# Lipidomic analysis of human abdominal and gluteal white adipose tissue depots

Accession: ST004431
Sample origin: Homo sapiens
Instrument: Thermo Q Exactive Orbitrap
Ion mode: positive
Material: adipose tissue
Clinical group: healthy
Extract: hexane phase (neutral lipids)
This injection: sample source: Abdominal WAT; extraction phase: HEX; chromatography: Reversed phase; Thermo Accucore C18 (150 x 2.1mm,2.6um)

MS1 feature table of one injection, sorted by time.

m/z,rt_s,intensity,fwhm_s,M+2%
765.644,431,6.9e4,64,-
510.357,434,3.6e5,24,-
520.437,434,1.4e5,42,-
611.546,434,6.2e4,21,-
536.433,436,1.1e5,37,-
505.353,436,1.0e5,232,-
910.715,436,9.9e4,16,-
520.334,436,7.1e4,58,-
499.080,436,6.7e4,42,-
532.882,436,6.2e4,21,-
537.314,439,1.4e6,13,-
582.371,439,9.6e5,11,-
554.340,439,6.1e5,8,-
559.295,439,5.6e5,11,-
859.607,439,2.5e5,21,-
447.315,439,1.7e5,40,-
289.180,439,1.6e5,37,-
447.322,439,1.3e5,27,-
514.410,439,9.5e4,459,-
375.845,439,7.8e4,317,-
255.196,439,6.1e4,43,-
602.429,439,5.5e4,24,-
915.669,442,1.2e6,19,21
366.373,442,4.3e5,11,-
376.379,442,1.7e5,40,-
307.857,442,1.2e5,499,-
395.289,442,1.0e5,277,-
768.706,442,9.0e4,283,-
447.374,442,7.7e4,29,-
359.353,444,1.5e5,42,-
496.510,444,8.0e4,13,-
594.447,444,7.2e4,109,-
792.709,444,6.6e4,74,-
414.431,447,3.2e5,24,-
780.671,447,8.4e4,288,-
516.391,447,6.8e4,66,-
448.391,449,8.9e5,13,-
915.706,449,5.5e5,8,-
341.269,449,6.0e4,42,-
431.353,452,5.1e5,11,-
427.379,452,3.6e5,24,-
444.406,452,2.4e5,13,-
556.365,452,1.6e5,21,-
472.437,452,1.6e5,29,-
644.494,452,8.0e4,50,-
315.253,452,7.7e4,136,-
645.467,452,7.4e4,13,-
504.861,452,7.1e4,32,-
280.236,452,6.2e4,48,-
425.363,455,4.1e5,37,-
463.369,455,1.6e5,32,-
270.280,455,1.2e5,96,-
561.320,455,9.9e4,16,-
251.001,455,6.9e4,93,-
863.753,455,6.1e4,37,-
915.668,457,6.0e5,11,-
307.191,457,5.1e5,11,-
649.403,457,3.8e5,11,-
447.380,457,1.8e5,42,-
492.443,457,8.8e4,29,-
966.798,457,7.4e4,11,-
270.215,457,6.5e4,45,-
929.685,460,1.4e5,11,-
554.418,460,7.1e4,141,-
506.421,463,1.2e6,35,6
470.421,463,1.8e5,37,-
463.320,463,8.6e4,27,-
747.535,463,6.6e4,37,-
499.319,465,6.5e5,29,-
499.080,465,6.4e4,53,-
404.301,465,6.1e4,24,-
352.358,471,9.8e4,32,-
470.350,471,6.6e4,11,-
500.396,471,5.7e4,29,-
285.299,471,5.5e4,24,-
540.427,473,4.3e5,27,-
433.366,473,3.1e5,11,-
317.115,473,8.0e4,157,-
545.382,473,7.2e4,16,-
513.389,473,6.7e4,32,-
281.212,473,6.3e4,56,-
295.212,473,6.3e4,27,-
580.417,473,6.3e4,16,-
402.358,473,5.6e4,24,-
514.878,476,5.9e4,29,-
651.867,476,5.6e4,35,-
711.598,476,5.3e4,48,-
490.403,479,1.3e5,11,-
516.392,479,9.7e4,85,-
510.391,479,6.6e4,37,-
850.252,481,7.9e5,13,60
355.285,481,7.1e5,27,-
694.461,481,5.5e5,11,-
483.843,481,9.1e4,133,-
572.489,481,7.7e4,82,-
530.443,484,3.8e5,27,-
546.489,484,1.5e5,32,-
558.474,484,9.6e4,24,-
911.660,484,8.6e4,13,-
686.183,484,8.1e4,11,-
328.257,484,7.9e4,29,-
454.866,484,6.6e4,168,-
645.468,484,5.8e4,19,-
371.327,484,5.6e4,35,-
419.352,487,1.2e5,11,-
481.285,487,6.9e4,53,-
626.217,489,1.5e6,19,39
467.318,489,2.7e5,13,-
372.137,489,1.1e5,419,-
371.102,489,9.5e4,21,-
363.229,489,6.4e4,67,-
475.379,492,2.2e5,35,-
308.280,492,8.2e4,280,-
651.336,492,6.0e4,53,-
386.879,492,4.9e4,21,-
497.361,495,2.7e5,35,-
616.460,495,7.5e4,48,-
766.693,495,7.0e4,93,-
448.293,495,6.6e4,115,-
792.710,495,6.5e4,53,-
447.384,497,1.8e5,11,-
259.916,497,5.7e4,13,-
409.272,497,5.6e4,24,-
569.365,500,2.3e5,24,-
513.337,500,6.5e4,19,-
255.196,500,5.0e4,27,-
576.467,503,3.7e5,24,-
450.347,503,3.6e5,13,-
428.365,503,2.7e5,13,-
427.358,503,1.7e5,13,-
488.359,503,6.1e4,40,-
452.235,503,5.9e4,27,-
363.311,503,5.2e4,21,-
933.777,505,9.7e5,13,21
569.386,505,3.3e5,19,-
564.430,505,3.0e5,19,-
971.732,505,2.1e5,11,-
879.747,505,1.0e5,19,-
585.360,505,8.8e4,13,-
592.461,505,6.9e4,11,-
497.425,505,5.7e4,21,-
978.835,508,2.2e5,11,-
1193.809,508,1.2e5,16,-
585.530,508,5.1e4,40,-
270.215,511,5.6e4,48,-
395.332,513,5.8e5,11,-
948.788,513,1.5e5,11,-
476.309,513,7.4e4,261,-
477.098,513,6.9e4,120,-
906.846,513,5.3e4,48,-
494.567,516,1.9e5,27,-
370.296,516,6.3e4,74,-
1199.776,519,3.6e5,11,-
315.254,519,5.2e4,19,-
698.500,521,9.2e4,11,-
372.167,521,5.9e4,117,-
751.629,521,5.9e4,16,-
863.754,521,5.8e4,40,-
741.644,521,5.6e4,51,-
864.803,521,5.5e4,16,-
409.311,524,3.1e5,11,-
261.093,524,6.4e4,56,-
668.547,524,6.1e4,99,-
295.212,524,5.3e4,24,-
511.378,527,8.3e4,21,-
446.889,527,5.6e4,24,-
422.343,529,2.8e5,11,-
609.327,532,1.4e5,11,-
494.831,532,5.7e4,61,-
267.232,532,5.7e4,16,-
438.348,535,8.8e5,13,-
416.365,535,6.3e5,11,-
433.368,535,1.1e5,11,-
385.155,535,6.5e4,75,-
615.488,535,5.6e4,40,-
452.235,535,5.6e4,38,-
469.366,537,5.0e5,13,-
336.129,537,1.1e5,221,-
431.380,537,1.0e5,11,-
374.064,537,7.4e4,131,-
386.879,537,6.0e4,29,-
645.468,537,5.9e4,29,-
322.187,537,5.5e4,35,-
560.873,537,4.9e4,46,-
337.235,540,6.4e4,99,-
409.272,540,6.2e4,40,-
905.765,540,6.0e4,80,-
479.263,540,5.9e4,51,-
917.801,540,5.5e4,24,-
837.741,540,5.0e4,30,-
924.272,543,6.4e5,11,76
383.331,543,1.2e5,22,-
491.375,543,7.8e4,184,-
280.236,543,5.8e4,107,-
514.878,543,5.6e4,35,-
607.392,545,3.2e5,11,-
652.450,545,2.8e5,11,-
624.419,545,2.3e5,11,-
449.361,545,6.7e4,19,-
522.854,548,5.5e4,43,-
